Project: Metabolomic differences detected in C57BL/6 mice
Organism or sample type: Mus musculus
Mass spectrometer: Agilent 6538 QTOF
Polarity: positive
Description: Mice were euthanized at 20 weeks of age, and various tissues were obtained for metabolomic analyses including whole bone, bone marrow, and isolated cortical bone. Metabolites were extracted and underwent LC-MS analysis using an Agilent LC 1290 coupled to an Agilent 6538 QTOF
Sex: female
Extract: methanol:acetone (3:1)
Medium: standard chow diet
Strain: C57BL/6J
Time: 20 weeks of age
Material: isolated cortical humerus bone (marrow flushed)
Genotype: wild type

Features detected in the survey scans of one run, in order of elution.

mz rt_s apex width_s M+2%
143.995 1168 3.1e3 106 -
301.140 1168 1.5e3 10 -
164.992 1169 2.7e3 163 -
162.899 1169 2.2e3 10 -
370.824 1170 1.4e3 8 -
110.056 1170 1.4e3 14 -
197.895 1172 2.2e3 72 -
298.875 1172 1.6e3 20 -
230.884 1173 8.0e3 184 -
142.974 1173 5.8e3 25 -
128.948 1173 2.5e3 121 -
226.896 1174 2.5e3 10 -
266.880 1174 2.0e3 11 -
184.878 1174 1.3e3 14 -
133.004 1177 1.5e3 26 -
130.998 1179 4.9e3 244 -
226.901 1179 3.5e3 34 -
296.888 1180 1.6e3 18 -
110.941 1181 4.4e3 170 -
191.938 1181 1.8e3 18 -
1243.957 1183 2.6e3 218 -
204.884 1184 2.6e3 35 -
126.965 1184 2.2e3 12 -
138.932 1184 1.9e3 8 -
133.008 1185 1.7e3 10 -
130.155 1185 1.6e3 15 -
269.129 1185 1.5e3 10 -
1221.976 1187 2.5e3 324 -
254.838 1188 2.2e3 75 -
195.909 1188 1.9e3 15 -
215.119 1188 1.7e3 30 -
1543.936 1188 1.5e3 98 -
244.910 1189 2.9e3 14 -
285.276 1189 2.7e3 33 -
163.886 1189 1.6e3 59 -
298.875 1189 1.5e3 23 -
191.938 1192 2.3e3 10 -
196.894 1192 1.6e3 8 -
158.976 1194 4.8e3 138 -
109.099 1194 1.6e3 25 -
